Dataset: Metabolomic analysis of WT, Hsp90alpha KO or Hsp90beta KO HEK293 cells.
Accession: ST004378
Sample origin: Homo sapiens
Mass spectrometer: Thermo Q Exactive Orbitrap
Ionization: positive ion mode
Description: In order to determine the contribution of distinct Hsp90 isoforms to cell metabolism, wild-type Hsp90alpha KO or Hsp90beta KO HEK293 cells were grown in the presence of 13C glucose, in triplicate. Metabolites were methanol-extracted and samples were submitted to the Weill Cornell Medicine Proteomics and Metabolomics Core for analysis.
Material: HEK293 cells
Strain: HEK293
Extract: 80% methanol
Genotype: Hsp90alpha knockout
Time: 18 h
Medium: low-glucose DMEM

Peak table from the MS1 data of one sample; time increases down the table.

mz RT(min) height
80.948 8.01 6.2e4
267.058 8.01 6.2e4
392.164 8.01 5.4e4
129.066 8.01 4.1e4
136.043 8.01 3.2e4
217.107 8.01 3.1e4
110.071 8.01 2.9e4
159.113 8.03 2.9e5
370.182 8.03 2.1e5
155.557 8.03 1.7e5
73.084 8.03 1.6e5
388.175 8.03 1.3e5
112.191 8.03 9.5e4
271.096 8.03 9.4e4
408.142 8.03 9.2e4
122.277 8.03 7.2e4
102.131 8.03 4.1e4
109.076 8.03 3.5e4
82.945 8.03 3.1e4
386.160 8.05 3.1e5
156.102 8.05 2.4e5
331.117 8.05 1.5e5
120.154 8.05 1.1e5
139.018 8.05 8.0e4
96.081 8.05 6.9e4
249.564 8.05 4.8e4
110.325 8.05 4.7e4
245.012 8.05 4.7e4
296.145 8.05 4.7e4
391.150 8.05 4.1e4
260.075 8.05 3.7e4
107.967 8.07 1.6e5
297.079 8.07 9.1e4
118.094 8.07 6.8e4
258.039 8.07 6.3e4
231.134 8.09 3.6e5
114.106 8.09 3.3e5
154.026 8.09 1.6e5
87.360 8.09 1.6e5
307.638 8.09 1.2e5
614.270 8.09 9.0e4
535.184 8.09 8.7e4
193.579 8.09 7.8e4
275.097 8.09 7.8e4
521.189 8.09 7.3e4
428.107 8.09 7.0e4
186.087 8.09 6.7e4
505.211 8.09 6.3e4
306.080 8.09 5.8e4
311.074 8.09 4.7e4
318.623 8.09 3.0e4
499.207 8.11 2.6e5
406.125 8.11 1.9e5
214.038 8.11 1.8e5
390.148 8.11 1.5e5
269.080 8.11 1.4e5
250.107 8.11 1.4e5
562.202 8.11 9.7e4
237.476 8.11 8.2e4
161.664 8.11 7.2e4
294.129 8.11 7.0e4
88.674 8.11 6.9e4
198.061 8.11 6.7e4
243.407 8.11 5.7e4
112.193 8.11 5.5e4
140.059 8.11 5.2e4
176.070 8.11 4.7e4
160.097 8.13 2.6e5
120.084 8.13 2.6e5
239.087 8.13 2.2e5
483.229 8.13 1.6e5
327.158 8.13 1.5e5
189.097 8.13 1.4e5
332.076 8.13 9.7e4
162.041 8.13 8.4e4
214.056 8.13 6.9e4
148.993 8.13 6.1e4
114.114 8.13 5.7e4
120.056 8.13 5.2e4
161.661 8.13 4.7e4
240.421 8.13 3.0e4
87.358 8.15 1.5e5
329.101 8.15 1.5e5
139.056 8.15 9.9e4
334.160 8.15 9.0e4
115.080 8.15 8.2e4
254.119 8.15 7.7e4
123.100 8.15 6.5e4
277.047 8.15 6.2e4
110.060 8.15 5.4e4
242.082 8.15 4.9e4
286.033 8.15 4.7e4
447.139 8.15 4.6e4
513.186 8.17 2.9e5
628.249 8.17 1.9e5
263.061 8.17 7.5e4
231.760 8.17 6.8e4
535.168 8.17 5.5e4
88.675 8.17 5.2e4
612.271 8.17 5.1e4
87.355 8.17 5.1e4
234.598 8.17 4.3e4
87.363 8.17 4.3e4
172.133 8.17 4.3e4
117.102 8.17 4.3e4
70.903 8.17 2.9e4
382.145 8.19 3.2e5
219.097 8.19 2.2e5
420.104 8.19 1.9e5
87.361 8.19 1.7e5
497.209 8.19 1.1e5
87.362 8.19 9.9e4
198.087 8.19 8.0e4
311.059 8.19 7.3e4
426.109 8.19 6.1e4
121.087 8.19 5.8e4
267.095 8.19 5.8e4
201.061 8.19 5.7e4
222.107 8.19 4.4e4
264.149 8.19 4.1e4
404.127 8.21 2.1e5
404.140 8.21 1.9e5
664.211 8.21 1.7e5
203.139 8.21 1.5e5
146.165 8.21 1.0e5
346.068 8.21 4.5e4
104.107 8.23 4.0e5
241.079 8.23 3.0e5
549.148 8.23 2.4e5
289.076 8.23 2.3e5
533.170 8.23 8.1e4
440.101 8.23 7.9e4
400.140 8.23 6.2e4
133.076 8.23 5.9e4
384.161 8.23 4.2e4
274.059 8.23 4.2e4
124.059 8.23 3.6e4
527.166 8.25 1.7e5
158.092 8.25 1.2e5
700.172 8.25 9.1e4
569.131 8.25 8.1e4
244.089 8.25 6.8e4
283.059 8.25 5.6e4
142.086 8.25 4.7e4
600.282 8.25 4.3e4
511.188 8.25 3.6e4
343.080 8.25 3.6e4
529.181 8.25 3.5e4
736.132 8.25 2.9e4
261.088 8.25 2.9e4
239.106 8.27 6.5e4
308.109 8.27 6.2e4
418.106 8.27 5.7e4
135.055 8.27 5.0e4
453.129 8.27 4.6e4
161.668 8.27 4.4e4
398.140 8.27 4.1e4
325.038 8.29 3.0e5
412.102 8.29 2.5e5
434.084 8.29 1.7e5
326.102 8.29 1.4e5
396.125 8.29 1.1e5
563.127 8.29 8.9e4
414.118 8.29 8.2e4
585.108 8.29 7.3e4
138.055 8.29 4.9e4
304.150 8.29 4.6e4
454.081 8.29 4.5e4
308.218 8.29 4.2e4
621.069 8.29 4.0e4
730.115 8.29 3.2e4
338.065 8.31 2.8e5
269.044 8.31 2.6e5
215.040 8.31 2.0e5
360.047 8.31 1.5e5
426.081 8.31 1.4e5
310.071 8.31 1.1e5
253.067 8.31 9.8e4
541.144 8.31 7.1e4
357.060 8.31 6.4e4
189.987 8.31 5.7e4
476.062 8.31 4.7e4
467.108 8.31 4.3e4
547.149 8.31 4.2e4
291.076 8.31 3.7e4
319.020 8.31 3.6e4
385.101 8.31 3.3e4
605.091 8.31 3.2e4
398.087 8.31 3.1e4
204.044 8.31 2.9e4
229.154 8.33 1.5e5
448.063 8.33 1.4e5
171.076 8.33 7.4e4
341.082 8.33 6.1e4
344.070 8.33 5.2e4
288.203 8.33 5.2e4
599.087 8.33 4.0e4
555.124 8.33 3.2e4
167.089 8.33 2.9e4
142.069 8.35 1.0e5
382.109 8.35 5.0e4
432.086 8.35 3.9e4
161.092 8.35 3.6e4
577.106 8.35 3.0e4
190.107 8.37 1.1e5
452.095 8.37 9.3e4
444.092 8.37 7.8e4
430.112 8.37 7.7e4
294.093 8.37 7.4e4
280.139 8.37 6.7e4
268.148 8.37 6.6e4
436.117 8.37 4.0e4
385.219 8.37 3.3e4
301.070 8.37 2.8e4
286.159 8.39 2.7e5
356.076 8.39 7.3e4
466.074 8.39 6.9e4
333.060 8.39 6.1e4
321.054 8.39 5.6e4
488.056 8.39 4.5e4
428.114 8.39 3.8e4
494.073 8.39 3.5e4
315.049 8.39 3.5e4
168.065 8.39 3.4e4
199.169 8.39 3.2e4
603.119 8.39 3.2e4
342.097 8.39 3.1e4
203.102 8.39 2.9e4
337.031 8.41 7.0e4
197.053 8.41 6.6e4
260.197 8.41 4.2e4
175.071 8.41 3.8e4
138.066 8.41 3.4e4
189.123 8.43 3.7e5
343.048 8.43 1.0e5
191.164 8.43 3.3e4
318.131 8.45 1.5e5
142.948 8.45 8.4e4
291.026 8.45 6.9e4
264.155 8.45 3.6e4
211.105 8.47 1.6e5
340.113 8.47 1.1e5
310.176 8.47 4.7e4
312.111 8.47 4.4e4
242.163 8.47 4.4e4
111.092 8.47 4.3e4
138.086 8.47 3.6e4
357.213 8.47 3.5e4
169.133 8.47 3.2e4
291.640 8.47 3.2e4
259.190 8.47 3.1e4
148.993 8.47 3.0e4
334.092 8.47 2.9e4
226.012 8.49 1.1e5
162.101 8.49 8.4e4
162.125 8.49 6.6e4
221.113 8.49 4.1e4
190.127 8.49 3.7e4
168.123 8.49 3.6e4
191.102 8.49 3.5e4
146.092 8.51 6.0e4
486.115 8.51 5.1e4
258.991 8.51 4.5e4
233.063 8.51 4.4e4
478.112 8.51 3.7e4
128.953 8.51 3.4e4
163.110 8.53 2.4e5
211.144 8.53 4.8e4
87.044 8.53 4.0e4
169.097 8.53 3.5e4
464.133 8.53 3.3e4
274.187 8.55 6.9e4
158.118 8.55 5.6e4
172.060 8.55 5.1e4
179.064 8.55 3.9e4
392.287 8.55 3.4e4
199.180 8.55 3.0e4
122.071 8.57 2.0e5
390.097 8.57 8.3e4
168.099 8.57 6.8e4
320.065 8.57 5.9e4
529.134 8.57 5.5e4
76.076 8.57 4.2e4
142.134 8.57 4.1e4
75.100 8.57 4.1e4
343.233 8.60 3.3e5
377.069 8.60 1.0e5
104.102 8.60 8.6e4
371.052 8.60 7.7e4
552.126 8.60 7.6e4
227.042 8.60 6.7e4
349.070 8.60 6.6e4
343.057 8.60 6.1e4
145.257 8.60 5.7e4
213.142 8.60 5.5e4
222.196 8.60 5.5e4
98.975 8.60 4.3e4
556.218 8.60 4.1e4
574.107 8.60 4.1e4
242.018 8.60 3.7e4
170.117 8.60 3.1e4
144.048 8.62 3.6e5
104.110 8.62 1.0e5
266.109 8.62 6.5e4
370.160 8.62 6.0e4
540.087 8.62 5.9e4
125.107 8.62 4.9e4
514.166 8.62 3.5e4
204.030 8.62 3.5e4
104.111 8.64 1.5e5
233.051 8.64 9.1e4
148.122 8.64 6.3e4
173.128 8.64 5.8e4
183.061 8.64 5.4e4
429.100 8.64 4.9e4
162.095 8.64 4.1e4
263.061 8.64 4.0e4
565.187 8.64 3.1e4
502.128 8.64 3.0e4
530.144 8.66 1.5e5
305.098 8.66 1.2e5
581.165 8.66 1.0e5
199.039 8.66 9.5e4
175.119 8.66 9.2e4
182.066 8.66 6.7e4
267.071 8.66 6.2e4
442.128 8.66 6.0e4
270.144 8.66 5.7e4
149.071 8.66 5.5e4
184.045 8.66 5.1e4
588.179 8.66 5.0e4
604.157 8.66 4.9e4
496.123 8.66 4.8e4
400.091 8.66 4.6e4
220.037 8.66 4.1e4
420.259 8.66 4.0e4
185.165 8.66 3.5e4
409.091 8.66 3.5e4
77.038 8.66 3.2e4
100.112 8.68 3.5e5
401.101 8.68 2.3e5
119.049 8.68 2.3e5
183.078 8.68 1.7e5
321.075 8.68 1.5e5
164.070 8.68 1.4e5
566.198 8.68 1.3e5
137.060 8.68 1.1e5
118.065 8.68 9.8e4
423.083 8.68 9.5e4
302.081 8.68 7.8e4
461.123 8.68 7.2e4
592.118 8.68 6.7e4
363.154 8.68 6.5e4
257.124 8.68 6.3e4
518.105 8.68 5.6e4
302.121 8.68 5.5e4
373.085 8.68 5.4e4
207.078 8.68 5.4e4
227.069 8.68 5.2e4
406.181 8.68 4.6e4
264.071 8.68 4.4e4
91.054 8.68 4.3e4
140.082 8.68 3.9e4
576.141 8.68 3.8e4
126.128 8.68 3.8e4
408.108 8.68 3.5e4
145.133 8.68 3.3e4
308.141 8.70 2.2e5
280.049 8.70 2.1e5
389.063 8.70 1.9e5
582.175 8.70 1.7e5
442.179 8.70 1.3e5
570.137 8.70 9.8e4
385.136 8.70 9.3e4
547.144 8.70 7.0e4
554.159 8.70 6.1e4
206.081 8.70 4.9e4
162.014 8.70 4.2e4
151.086 8.70 3.9e4
392.130 8.70 3.8e4
311.983 8.70 3.7e4
207.159 8.70 3.5e4
204.063 8.72 2.4e5
146.081 8.72 2.2e5
250.051 8.72 2.1e5
532.177 8.72 1.5e5
395.080 8.72 1.4e5
314.238 8.72 9.1e4
445.145 8.72 6.7e4
582.272 8.72 6.5e4
205.082 8.72 6.3e4
124.024 8.72 4.8e4
160.076 8.72 4.7e4
200.996 8.72 4.5e4
170.042 8.72 4.1e4
421.200 8.72 3.5e4
340.068 8.72 3.2e4
249.045 8.72 3.2e4
154.086 8.72 3.1e4
149.023 8.72 2.8e4
